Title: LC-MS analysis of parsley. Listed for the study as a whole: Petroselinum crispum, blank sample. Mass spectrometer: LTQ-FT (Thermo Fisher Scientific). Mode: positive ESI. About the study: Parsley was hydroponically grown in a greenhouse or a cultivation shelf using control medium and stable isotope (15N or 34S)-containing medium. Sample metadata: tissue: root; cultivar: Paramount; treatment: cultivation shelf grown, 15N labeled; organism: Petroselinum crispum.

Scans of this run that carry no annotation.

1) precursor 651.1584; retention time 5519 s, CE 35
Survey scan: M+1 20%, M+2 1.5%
271.059:999 433.255:56 519.134:734 565.180:54 633.493:90

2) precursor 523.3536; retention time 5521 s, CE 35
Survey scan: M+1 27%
184.990:300 505.391:999

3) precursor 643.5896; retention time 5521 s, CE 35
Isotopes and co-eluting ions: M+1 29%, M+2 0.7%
241.245:65 250.828:52 337.373:71 403.104:58 438.038:78 446.301:193 447.317:40 474.412:122 492.807:77 495.189:71 498.196:71 515.437:52 530.483:84 555.239:71 557.536:230 567.444:84 569.372:71 577.455:52 579.163:223 583.343:65 584.374:161 585.381:85 589.714:52 594.368:103 598.353:77 599.979:77 601.819:46 607.403:71 610.383:58 611.291:193 614.251:58 615.390:58 620.392:68 625.411:999 626.539:52 627.569:160

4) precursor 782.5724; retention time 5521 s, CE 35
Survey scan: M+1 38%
333.082:172 351.045:195 367.398:236 380.438:81 411.279:132 426.413:118 439.125:157 463.077:183 502.604:494 503.452:131 507.255:371 518.368:222 521.481:111 525.480:134 537.536:210 611.531:106 638.065:82 689.507:144 705.037:157 708.043:157 739.564:237 751.401:170 765.243:999 765.855:65

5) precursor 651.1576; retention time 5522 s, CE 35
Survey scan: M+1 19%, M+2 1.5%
183.977:40 271.091:999 432.983:41 519.210:616 565.185:71 632.226:51

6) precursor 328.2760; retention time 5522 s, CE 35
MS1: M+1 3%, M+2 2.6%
128.961:54 143.011:44 156.002:30 213.168:54 214.122:57 226.998:56 249.315:55 250.316:80 282.299:46 292.225:36 309.228:435 310.310:999

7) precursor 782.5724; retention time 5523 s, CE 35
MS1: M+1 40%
255.133:140 283.208:66 393.086:112 421.115:158 433.472:139 457.201:103 469.383:166 492.231:93 500.519:196 502.539:267 524.347:57 546.540:121 583.487:75 609.804:103 618.544:104 639.398:85 640.206:112 683.797:130 704.158:75 736.135:75 745.791:112 747.690:94 763.529:112 764.517:999

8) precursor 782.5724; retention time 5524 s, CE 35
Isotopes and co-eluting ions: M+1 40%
231.203:131 241.172:173 379.238:236 381.297:300 405.137:113 431.094:173 453.788:530 475.781:152 501.304:257 520.610:468 527.312:299 536.387:403 541.868:277 593.234:511 601.566:236 607.428:320 609.719:240 623.401:194 627.556:215 712.287:215 721.216:277 725.815:236 737.508:467 743.791:173 747.039:320 765.544:999 766.596:515

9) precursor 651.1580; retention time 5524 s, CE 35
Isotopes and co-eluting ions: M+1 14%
271.029:999 433.136:36 519.228:636 565.074:47 632.863:36

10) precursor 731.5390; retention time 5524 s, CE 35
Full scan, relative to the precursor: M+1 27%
351.395:74 368.958:74 490.244:74 505.500:67 507.720:74 527.631:175 543.700:171 551.412:74 565.522:82 570.482:97 576.677:60 593.284:125 609.540:67 633.957:89 637.752:89 646.936:67 649.230:68 663.820:187 666.211:139 667.903:83 668.866:53 673.375:170 674.865:67 677.231:54 679.587:53 683.955:52 685.418:103 686.701:75 687.444:74 695.336:74 697.417:89 700.006:67 700.868:89 701.483:75 709.634:161 713.333:999

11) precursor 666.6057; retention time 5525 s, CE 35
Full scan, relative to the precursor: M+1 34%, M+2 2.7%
282.802:62 291.222:69 329.216:49 351.079:116 381.211:69 387.274:70 399.421:35 403.331:69 405.195:90 409.445:102 415.197:103 439.529:69 453.371:62 457.438:62 469.299:55 477.459:142 478.698:90 490.356:76 511.372:62 521.324:138 525.493:92 547.211:150 563.270:89 581.286:178 583.110:103 593.708:77 595.119:110 617.372:96 618.075:210 621.593:102 631.604:233 639.377:123 642.045:89 649.372:999

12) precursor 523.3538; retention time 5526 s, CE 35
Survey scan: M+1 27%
184.995:511 186.027:53 505.432:698 506.502:999

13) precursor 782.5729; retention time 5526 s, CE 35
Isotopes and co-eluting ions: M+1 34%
388.839:241 393.207:143 399.265:206 502.671:695 503.444:220 518.431:163 526.193:204 571.535:162 600.452:149 664.681:201 684.042:242 702.911:260 711.514:260 719.618:477 722.340:182 729.637:260 743.986:359 755.695:302 758.610:201 763.926:999

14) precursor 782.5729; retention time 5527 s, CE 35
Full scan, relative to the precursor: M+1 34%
304.152:180 341.413:180 403.072:233 437.373:285 502.706:267 505.185:127 513.470:237 518.219:198 541.654:320 559.482:339 561.095:215 591.506:127 610.807:161 611.602:268 623.119:233 631.382:179 695.782:162 707.500:145 724.114:163 727.220:215 739.804:320 751.403:288 753.415:233 761.912:239 765.220:999

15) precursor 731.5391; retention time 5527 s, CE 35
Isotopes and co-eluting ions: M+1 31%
221.227:96 418.737:143 487.451:154 495.376:177 497.478:99 509.337:108 523.429:191 547.720:130 563.837:120 569.426:870 570.538:355 613.385:130 626.718:84 630.511:85 666.645:119 668.799:119 680.842:96 690.040:190 695.316:121 696.454:202 697.421:166 699.636:225 701.724:108 713.323:999 715.401:108

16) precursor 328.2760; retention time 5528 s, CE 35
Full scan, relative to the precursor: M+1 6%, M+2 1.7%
111.003:30 129.032:49 155.069:33 213.126:55 214.045:49 226.749:35 228.143:48 249.315:69 250.217:58 282.239:35 291.212:40 292.280:51 309.276:561 310.227:999

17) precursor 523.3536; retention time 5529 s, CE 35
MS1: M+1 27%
184.959:444 185.996:62 505.437:585 506.414:999

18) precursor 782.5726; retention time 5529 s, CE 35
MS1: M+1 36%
309.663:102 445.401:113 478.185:174 497.418:125 520.115:200 525.968:100 574.618:89 593.001:76 601.505:150 639.801:100 684.274:125 698.279:101 709.950:162 711.841:205 717.182:125 735.784:137 764.146:999 765.556:210

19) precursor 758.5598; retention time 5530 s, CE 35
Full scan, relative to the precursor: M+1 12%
260.841:343 352.397:424 369.252:279 429.039:276 447.205:376 451.310:310 458.020:344 477.340:413 478.476:343 496.441:544 503.607:578 522.250:376 554.940:410 588.011:276 594.002:209 595.570:425 642.564:342 647.261:310 659.767:276 661.312:185 698.966:543 711.322:376 712.374:475 722.624:310 727.656:386 730.564:309 739.547:682 740.516:999

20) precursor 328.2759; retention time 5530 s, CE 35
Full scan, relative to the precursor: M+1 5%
111.035:31 128.955:42 130.053:39 155.010:32 213.182:46 214.090:62 227.028:33 228.166:37 249.305:55 282.316:67 309.257:436 310.266:999

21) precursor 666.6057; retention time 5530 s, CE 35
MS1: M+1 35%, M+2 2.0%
271.016:67 287.099:115 318.843:41 395.369:54 417.192:63 439.349:54 465.439:86 469.717:45 485.510:72 500.528:58 502.402:36 504.615:46 505.394:58 515.414:36 537.736:76 541.506:58 549.633:40 551.604:45 552.313:94 599.707:67 626.047:36 626.721:94 649.325:999 650.437:98

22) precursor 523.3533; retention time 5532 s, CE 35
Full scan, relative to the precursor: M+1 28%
185.049:454 186.043:63 505.410:731 506.432:999

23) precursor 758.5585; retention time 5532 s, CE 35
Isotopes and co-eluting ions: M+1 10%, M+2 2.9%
353.331:211 369.848:248 416.290:212 419.930:195 429.159:233 479.723:159 488.598:229 496.408:353 501.856:143 504.665:351 514.331:220 517.204:160 521.129:232 522.722:107 534.612:160 580.269:298 625.163:386 638.751:179 655.845:268 656.662:194 661.836:144 677.335:127 682.319:125 698.798:91 739.430:999 740.379:491 741.554:194

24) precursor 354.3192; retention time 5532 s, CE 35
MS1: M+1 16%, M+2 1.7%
295.238:79 313.215:999 331.114:478 336.314:122

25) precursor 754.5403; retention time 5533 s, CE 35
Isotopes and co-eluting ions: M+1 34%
363.114:137 390.128:137 459.529:110 462.398:99 478.586:405 494.785:124 496.310:313 550.183:217 557.320:180 570.541:97 571.995:138 581.560:177 586.500:177 607.134:218 615.789:150 638.267:180 663.869:110 686.597:124 694.611:230 695.577:244 719.314:311 724.223:207 725.966:115 736.471:999 738.074:150

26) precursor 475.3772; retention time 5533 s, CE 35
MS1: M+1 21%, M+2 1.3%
237.245:85 457.474:999

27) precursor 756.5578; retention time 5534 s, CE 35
301.322:174 307.360:174 309.340:132 311.020:117 361.257:346 408.386:218 445.056:374 449.096:160 483.233:132 500.571:475 534.313:332 537.163:231 551.778:203 559.609:160 579.720:189 607.321:160 618.618:132 634.250:118 640.907:160 655.238:333 687.365:162 689.319:593 696.570:559 709.039:189 711.390:631 712.622:132 714.011:231 720.300:188 721.163:189 725.491:349 728.565:174 736.663:393 737.861:999 738.532:135 739.245:237 740.656:246

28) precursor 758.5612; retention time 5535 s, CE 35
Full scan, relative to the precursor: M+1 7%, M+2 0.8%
246.196:241 264.879:115 325.246:115 327.387:222 392.019:241 427.090:151 429.014:523 462.132:186 477.270:738 483.348:187 484.194:296 497.459:204 510.306:176 519.559:206 574.639:149 585.630:186 608.109:569 625.286:170 659.791:387 660.719:149 694.047:278 699.486:152 700.404:189 701.259:241 717.026:223 722.389:331 730.793:333 739.747:999 740.633:534 748.597:313 749.661:406

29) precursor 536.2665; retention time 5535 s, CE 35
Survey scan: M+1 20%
385.244:80 399.164:48 505.125:999 517.568:53

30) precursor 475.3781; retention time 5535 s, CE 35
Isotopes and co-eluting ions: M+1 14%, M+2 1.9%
237.190:81 457.410:999

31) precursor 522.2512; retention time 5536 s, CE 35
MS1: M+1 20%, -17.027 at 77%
184.064:341 184.934:44 456.864:52 503.505:197 504.419:999

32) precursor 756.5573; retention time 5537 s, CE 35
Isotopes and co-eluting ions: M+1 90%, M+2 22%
355.292:225 382.930:213 397.165:260 398.060:235 403.971:576 414.219:245 477.694:433 486.939:467 491.802:347 494.236:261 496.061:472 496.751:329 498.205:298 499.709:396 503.576:209 525.997:384 533.402:209 594.485:570 610.367:280 613.607:364 633.270:226 638.459:279 643.507:278 662.358:260 665.675:283 667.756:192 676.667:209 696.673:315 714.536:402 719.531:209 721.485:260 723.977:278 737.409:999 738.935:691 747.023:380 747.714:208

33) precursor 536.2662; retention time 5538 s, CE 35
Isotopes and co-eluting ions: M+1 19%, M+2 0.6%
265.094:47 385.121:69 399.260:36 487.186:44 505.218:999 517.329:34

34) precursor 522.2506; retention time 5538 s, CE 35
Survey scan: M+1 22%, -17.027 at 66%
184.072:207 262.771:43 265.307:38 300.320:53 301.160:47 401.307:35 432.336:41 465.226:32 467.011:35 494.195:44 503.485:281 504.488:999 505.182:48

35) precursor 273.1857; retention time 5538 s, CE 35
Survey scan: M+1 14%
128.988:35 142.959:87 144.924:46 147.051:42 157.030:39 159.010:84 161.064:44 166.938:46 171.044:176 173.050:40 175.171:74 180.988:52 185.131:146 187.054:188 189.148:74 199.086:90 203.044:165 213.152:99 215.120:231 217.028:79 223.085:70 241.172:999 243.255:77 245.155:108 255.195:147

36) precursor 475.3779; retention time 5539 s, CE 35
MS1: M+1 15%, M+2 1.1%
237.223:94 457.464:999

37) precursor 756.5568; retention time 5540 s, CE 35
344.089:344 389.232:174 413.320:283 437.396:156 478.404:738 483.427:327 496.545:224 500.668:361 503.311:140 559.373:225 596.528:352 608.522:123 609.656:242 614.539:190 617.088:180 620.246:193 623.628:209 636.534:140 639.735:174 640.820:157 644.014:259 644.767:292 645.997:176 651.270:140 654.329:140 657.572:225 659.294:173 696.386:609 697.542:190 709.791:344 711.487:208 714.062:671 733.784:275 737.124:309 738.166:999 738.786:172

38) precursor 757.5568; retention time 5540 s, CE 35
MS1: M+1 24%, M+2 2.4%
237.126:219 316.977:219 327.201:161 379.784:203 431.497:275 443.099:320 465.422:132 468.473:161 478.555:464 491.122:132 496.436:363 497.735:103 500.354:999 511.507:218 525.405:147 557.229:147 565.701:161 569.157:333 573.608:321 580.417:132 598.120:190 607.032:175 608.048:293 635.575:150 643.379:348 671.637:132 676.326:175 689.643:232 696.655:148 721.510:226 723.226:290 725.199:912 733.967:146 738.463:824 739.493:853

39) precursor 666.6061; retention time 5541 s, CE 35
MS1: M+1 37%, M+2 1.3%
272.172:113 304.008:101 308.237:125 317.059:154 324.939:113 327.194:139 383.391:235 398.196:113 417.159:101 425.470:100 430.963:260 458.436:223 544.737:408 568.456:162 577.326:113 581.834:114 620.295:165 648.473:999 649.147:113 649.938:286

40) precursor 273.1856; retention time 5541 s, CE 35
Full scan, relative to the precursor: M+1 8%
104.978:41 129.057:45 131.036:36 133.060:38 143.016:77 147.001:32 157.072:40 158.959:42 171.056:154 173.118:38 175.129:66 177.106:33 181.151:39 184.981:170 187.131:172 189.054:74 197.129:34 199.225:80 203.097:203 213.225:69 215.146:198 217.090:95 223.165:69 231.160:47 241.145:999 243.159:66 245.196:73 255.170:130
